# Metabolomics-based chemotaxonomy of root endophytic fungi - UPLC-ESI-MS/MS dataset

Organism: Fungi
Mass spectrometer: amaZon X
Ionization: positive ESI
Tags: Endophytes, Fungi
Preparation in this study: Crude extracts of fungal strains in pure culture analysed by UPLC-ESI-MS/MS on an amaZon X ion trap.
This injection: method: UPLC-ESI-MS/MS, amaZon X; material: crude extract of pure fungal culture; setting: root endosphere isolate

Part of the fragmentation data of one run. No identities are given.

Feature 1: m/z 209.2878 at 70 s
Large [30-100%]: 123.031 / 189.000 / 191.015
Medium [5-30%]: 105.112 / 109.009 / 133.124 / 135.089 / 149.057 / 150.053 / 159.027 / 163.082 / 165.113 / 166.053 / 166.991 / 176.930 / 181.022 / 192.987
Small [0-5%]: 103.959 / 107.074 / 128.086 / 128.989 / 138.030 / 189.925

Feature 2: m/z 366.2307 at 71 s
Large [30-100%]: 258.989 / 348.097
Medium [5-30%]: 153.023 / 231.038 / 260.036 / 306.210 / 330.096 / 349.109
Small [0-5%]: 171.033 / 188.975 / 288.079

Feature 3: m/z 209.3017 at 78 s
Large [30-100%]: 123.031 / 163.084 / 189.039 / 189.803 / 191.002
Medium [5-30%]: 133.018 / 135.053 / 147.007 / 149.030 / 159.061 / 167.019 / 181.002 / 193.073 / 205.928
Small [0-5%]: 106.998 / 109.022 / 121.147 / 178.928

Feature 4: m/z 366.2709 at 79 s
Large [30-100%]: 259.003 / 348.111
Medium [5-30%]: 153.046 / 231.021 / 260.023 / 288.054 / 330.088 / 349.107
Small [0-5%]: 111.093 / 118.121 / 189.044 / 217.056 / 231.965 / 289.120 / 306.095 / 320.959 / 331.112 / 347.137

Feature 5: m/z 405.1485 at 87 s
Large [30-100%]: 386.989
Medium [5-30%]: 258.981 / 300.954 / 301.930 / 330.956 / 334.308 / 344.000 / 345.010 / 359.000 / 386.066 / 387.990
Small [0-5%]: 208.008 / 210.931 / 271.073 / 276.917 / 277.998 / 288.916 / 289.334 / 297.074 / 314.952 / 316.078 / 327.062 / 327.989 / 332.021 / 345.979 / 357.972 / 359.978 / 363.868 / 365.361 / 380.051 / 383.031 / 385.118 / 392.959 / 397.117 / 402.834 / 405.143

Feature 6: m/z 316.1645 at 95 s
Large [30-100%]: 111.074 / 128.064 / 271.875 / 296.002 / 296.997
Medium [5-30%]: 100.040 / 102.014 / 123.147 / 149.180 / 152.906 / 156.197 / 203.053 / 225.866 / 238.084 / 242.929 / 251.132 / 255.123 / 256.011 / 257.153 / 267.993 / 273.995 / 284.022 / 291.933 / 292.760 / 297.264 / 297.942 / 298.963 / 299.160 / 299.338 / 300.135 / 302.798

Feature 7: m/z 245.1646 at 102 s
Large [30-100%]: 120.049 / 217.059
Medium [5-30%]: 106.022 / 128.084 / 164.907 / 165.155 / 167.050 / 184.112 / 186.173 / 200.043 / 202.176 / 214.928 / 216.019 / 219.866 / 222.912 / 223.928 / 225.007 / 226.095 / 227.001 / 228.060 / 230.910 / 237.084

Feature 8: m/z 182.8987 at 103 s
Large [30-100%]: 139.923 / 154.042 / 158.006 / 159.966 / 163.001 / 164.105
Medium [5-30%]: 140.992 / 141.866 / 145.022 / 149.084 / 161.834

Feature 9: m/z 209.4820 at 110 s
Large [30-100%]: 191.026
Medium [5-30%]: 105.056 / 109.108 / 123.055 / 133.101 / 135.062 / 137.138 / 146.987 / 147.928 / 149.052 / 150.174 / 158.928 / 163.066 / 165.033 / 177.014 / 179.033 / 189.046 / 193.002 / 206.089
Small [0-5%]: 167.115

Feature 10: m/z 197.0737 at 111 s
Large [30-100%]: 167.092 / 174.865 / 176.864 / 177.860 / 185.897
Medium [5-30%]: 134.927 / 154.936

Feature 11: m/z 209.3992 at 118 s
Large [30-100%]: 133.046 / 134.961 / 163.052 / 176.951 / 189.022 / 191.031
Medium [5-30%]: 105.114 / 121.014 / 123.151 / 137.051 / 148.998 / 150.053 / 151.113 / 153.053 / 158.997 / 165.106 / 165.928 / 167.049 / 177.989 / 179.053 / 193.011 / 194.013 / 194.928
Small [0-5%]: 127.986

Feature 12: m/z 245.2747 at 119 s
Large [30-100%]: 120.110 / 217.035 / 226.061
Medium [5-30%]: 102.031 / 126.928 / 130.979 / 136.112 / 145.094 / 151.079 / 152.930 / 155.005 / 165.037 / 185.049 / 186.233 / 187.029 / 198.041 / 204.929 / 207.998 / 209.114 / 211.034 / 212.234 / 215.101 / 216.064 / 217.129 / 218.027 / 219.916 / 220.934 / 222.992 / 226.989 / 228.088 / 228.928 / 230.965 / 232.209

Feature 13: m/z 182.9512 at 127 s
Large [30-100%]: 163.055
Medium [5-30%]: 121.027 / 135.098 / 138.053 / 139.925 / 152.980 / 159.944
Small [0-5%]: 141.925

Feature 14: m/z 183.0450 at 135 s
Large [30-100%]: 140.954 / 159.893 / 161.991 / 163.025 / 173.053
Medium [5-30%]: 122.994 / 137.098 / 139.975 / 141.895 / 149.022 / 151.147 / 155.022 / 165.085 / 167.147 / 175.022

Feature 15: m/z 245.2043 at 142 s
Large [30-100%]: 120.072 / 217.101
Medium [5-30%]: 130.105 / 131.144 / 142.991 / 149.003 / 150.865 / 164.947 / 168.965 / 172.077 / 172.961 / 175.148 / 181.040 / 190.053 / 196.053 / 197.101 / 197.932 / 200.110 / 201.910 / 214.974 / 217.834 / 222.874 / 226.127 / 229.006
Small [0-5%]: 126.835

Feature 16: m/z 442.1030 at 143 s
Large [30-100%]: 405.940 / 423.921 / 425.011
Medium [5-30%]: 209.129 / 231.006 / 310.135 / 381.868 / 382.141 / 397.902 / 404.280 / 406.954 / 407.972 / 410.820 / 418.482 / 420.664 / 422.992 / 424.094 / 426.120
Small [0-5%]: 203.189 / 226.080 / 233.026 / 245.157 / 277.991 / 308.990 / 313.147 / 326.964 / 363.866 / 386.272 / 399.993 / 407.233 / 409.040 / 418.294 / 423.458 / 426.697 / 429.231 / 436.716

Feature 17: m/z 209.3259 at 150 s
Large [30-100%]: 163.160 / 179.131 / 191.003
Medium [5-30%]: 105.057 / 113.022 / 122.999 / 135.050 / 164.972 / 176.942 / 180.958 / 189.081 / 189.960 / 193.015
Small [0-5%]: 130.960 / 147.105 / 158.928 / 161.113 / 166.957 / 180.182 / 191.897

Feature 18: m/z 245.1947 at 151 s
Large [30-100%]: 120.092 / 217.130
Medium [5-30%]: 124.902 / 161.053 / 172.082 / 173.008 / 174.952 / 179.959 / 181.935 / 183.075 / 186.054 / 197.165 / 199.056 / 200.014 / 213.115 / 214.244 / 215.097 / 215.972 / 222.881 / 225.133 / 226.082 / 227.077 / 228.082 / 231.835 / 233.053

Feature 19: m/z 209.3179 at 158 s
Large [30-100%]: 191.029
Medium [5-30%]: 105.015 / 115.053 / 117.081 / 123.055 / 127.115 / 132.040 / 133.090 / 134.915 / 135.111 / 137.021 / 147.048 / 149.087 / 150.053 / 161.209 / 163.043 / 177.011 / 178.936 / 179.135 / 181.066 / 186.991 / 189.034 / 190.061 / 191.866 / 192.960 / 205.255
Small [0-5%]: 119.115 / 121.021 / 150.928 / 165.026

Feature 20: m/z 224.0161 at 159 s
Large [30-100%]: 119.026 / 164.091 / 165.034 / 178.068 / 181.965 / 196.868
Medium [5-30%]: 100.087 / 120.036 / 126.016 / 179.109 / 185.987 / 204.963 / 205.990 / 207.032 / 208.871

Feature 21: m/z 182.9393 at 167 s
Large [30-100%]: 136.081 / 141.906 / 159.894 / 162.996 / 163.969
Medium [5-30%]: 123.082 / 155.084 / 156.897 / 157.953 / 165.022

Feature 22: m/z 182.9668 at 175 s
Large [30-100%]: 141.959 / 155.053 / 156.955 / 159.846 / 160.126 / 162.902 / 163.212 / 163.921 / 165.040
Medium [5-30%]: 123.991 / 139.991 / 151.116 / 158.022

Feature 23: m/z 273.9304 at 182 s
Large [30-100%]: 144.107 / 153.069 / 205.025 / 227.843 / 242.067 / 246.994 / 253.816 / 254.147 / 255.156 / 256.034 / 271.895
Medium [5-30%]: 130.022 / 143.007 / 145.068 / 159.990 / 192.989 / 198.147 / 200.079 / 208.969 / 212.210 / 213.029 / 225.984 / 228.987 / 229.981 / 230.907 / 244.118 / 245.068 / 254.896 / 261.017 / 263.897 / 270.216 / 272.274

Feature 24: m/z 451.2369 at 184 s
Large [30-100%]: 433.169
Medium [5-30%]: 316.110 / 344.069 / 432.132 / 434.145
Small [0-5%]: 334.129 / 344.956 / 362.056 / 387.257 / 388.066 / 405.001 / 415.221 / 416.186 / 423.036 / 427.681 / 429.347 / 431.139 / 432.383 / 434.288 / 435.057

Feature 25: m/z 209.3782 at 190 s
Large [30-100%]: 122.984 / 135.022 / 148.992 / 162.916 / 163.126 / 165.049 / 176.948 / 189.026 / 190.063 / 190.906 / 191.116 / 192.960 / 206.962
Medium [5-30%]: 108.025 / 121.105 / 121.959 / 124.001 / 131.991 / 146.987 / 149.869 / 158.994 / 167.145 / 178.928 / 181.112

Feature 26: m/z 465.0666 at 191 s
Large [30-100%]: 447.191
Medium [5-30%]: 429.189 / 430.213 / 445.224 / 448.176
Small [0-5%]: 171.094 / 199.130 / 306.152 / 348.102

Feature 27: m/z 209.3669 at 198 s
Large [30-100%]: 123.045 / 177.050 / 191.016
Medium [5-30%]: 132.897 / 135.147 / 146.943 / 148.959 / 163.113 / 165.022 / 167.082 / 179.102 / 189.018 / 189.968 / 191.180 / 192.019 / 193.036 / 207.818
Small [0-5%]: 127.142 / 137.050 / 181.019 / 206.896

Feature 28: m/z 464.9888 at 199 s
Large [30-100%]: 447.215
Medium [5-30%]: 429.179 / 445.209 / 446.218 / 448.200
Small [0-5%]: 171.205 / 199.115 / 306.085 / 348.111 / 417.203 / 430.257

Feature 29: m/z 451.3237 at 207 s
Large [30-100%]: 433.162
Medium [5-30%]: 300.066 / 316.064 / 344.042 / 415.166 / 432.062 / 434.179
Small [0-5%]: 189.018 / 317.101 / 318.105 / 334.001 / 362.080 / 406.017 / 425.307 / 430.294 / 435.154 / 441.678

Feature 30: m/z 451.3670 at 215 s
Large [30-100%]: 316.067 / 433.185
Medium [5-30%]: 189.037 / 300.033 / 317.093 / 334.026 / 344.057 / 404.446 / 404.964 / 405.982 / 415.180 / 420.117 / 427.747 / 432.184 / 434.128 / 435.116
Small [0-5%]: 128.089 / 207.033 / 306.916 / 334.225 / 358.194 / 362.034 / 365.987 / 381.897 / 386.682 / 391.195 / 402.897 / 405.182 / 405.418 / 407.873 / 416.061 / 421.307 / 423.820 / 429.658 / 432.761 / 449.735

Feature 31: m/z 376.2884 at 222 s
Large [30-100%]: 231.058 / 249.039 / 358.098
Medium [5-30%]: 128.075 / 153.058 / 189.055 / 316.090 / 334.053 / 359.099
Small [0-5%]: 111.031 / 171.044 / 232.014 / 237.984 / 249.931 / 317.053 / 348.146

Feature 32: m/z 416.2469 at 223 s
Large [30-100%]: 271.003 / 356.127 / 398.056
Medium [5-30%]: 168.041 / 211.010 / 240.015 / 252.978 / 254.031 / 271.920 / 296.040 / 338.069 / 339.110 / 357.067 / 399.074
Small [0-5%]: 168.974 / 206.957 / 209.097 / 209.994 / 272.094 / 272.986 / 289.041 / 317.774 / 348.963 / 351.401 / 358.050 / 368.088 / 369.079 / 380.049 / 385.941 / 387.071 / 392.361 / 395.683 / 396.188 / 397.035 / 397.296

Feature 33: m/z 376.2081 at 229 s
Large [30-100%]: 358.098
Medium [5-30%]: 189.027 / 231.031 / 249.054 / 316.121 / 359.069
Small [0-5%]: 111.069 / 128.047 / 129.022 / 153.042 / 334.130 / 348.097

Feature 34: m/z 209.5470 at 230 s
Large [30-100%]: 181.097
Medium [5-30%]: 121.100 / 132.022 / 132.995 / 135.090 / 137.132 / 147.069 / 153.048 / 177.009 / 189.927 / 191.031 / 192.021 / 192.952 / 207.084
Small [0-5%]: 119.147 / 130.991 / 165.053 / 167.021

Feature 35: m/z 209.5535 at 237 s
Large [30-100%]: 181.056 / 191.006
Medium [5-30%]: 105.096 / 123.006 / 131.966 / 135.030 / 137.043 / 146.991 / 148.928 / 150.008 / 153.107 / 159.032 / 162.044 / 163.041 / 167.013 / 176.840 / 177.088 / 179.053 / 189.039 / 190.128 / 191.895 / 192.862 / 193.076

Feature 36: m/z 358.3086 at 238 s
Large [30-100%]: 111.013 / 128.059 / 145.045 / 153.032 / 188.020 / 315.941 / 316.987 / 339.007 / 340.051
Medium [5-30%]: 100.067 / 129.120 / 188.967 / 204.022 / 221.985 / 238.079 / 259.080 / 272.917 / 297.096 / 297.950 / 299.918 / 308.960 / 309.974 / 311.009 / 312.199 / 315.122 / 316.075 / 322.128 / 325.985 / 327.174 / 333.920 / 334.368 / 338.121 / 339.187 / 341.001 / 343.985 / 349.067

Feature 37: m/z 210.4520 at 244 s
Large [30-100%]: 191.011
Medium [5-30%]: 123.070 / 131.928 / 133.044 / 137.048 / 149.045 / 150.082 / 153.166 / 159.019 / 165.085 / 181.093 / 191.999 / 192.959
Small [0-5%]: 125.053 / 135.116 / 140.053 / 146.866 / 163.084 / 166.896 / 169.085

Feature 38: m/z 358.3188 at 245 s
Large [30-100%]: 111.046 / 153.018
Medium [5-30%]: 100.048 / 127.980 / 129.079 / 238.025 / 256.046 / 258.996 / 315.369 / 316.093 / 340.169 / 341.221
Small [0-5%]: 117.959 / 146.073 / 152.116 / 154.027 / 188.008 / 239.057 / 243.025 / 255.000 / 274.080 / 298.991 / 316.316 / 319.016 / 320.182 / 322.081 / 325.994 / 328.282 / 329.990 / 333.764 / 337.182 / 338.148 / 338.993 / 339.334 / 345.427 / 348.978

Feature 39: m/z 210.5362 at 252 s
Large [30-100%]: 191.017
Medium [5-30%]: 110.081 / 123.049 / 133.088 / 135.040 / 149.149 / 159.007 / 162.962 / 165.044 / 167.034 / 177.045 / 181.089 / 190.061 / 191.975
Small [0-5%]: 106.991 / 109.052 / 121.897 / 137.116 / 148.022 / 153.146 / 156.084 / 182.147

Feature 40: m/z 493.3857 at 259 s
Large [30-100%]: 358.084 / 475.164
Medium [5-30%]: 231.034 / 249.040 / 258.998 / 316.068 / 344.090 / 348.093 / 359.097 / 376.092 / 404.117 / 473.998 / 476.148
Small [0-5%]: 153.014 / 232.041 / 282.928 / 317.161 / 330.192 / 334.111 / 360.070 / 366.105 / 377.102 / 387.212 / 405.023 / 433.236 / 447.145 / 448.156 / 451.150 / 457.335 / 465.104 / 465.680 / 474.286 / 474.829 / 477.125
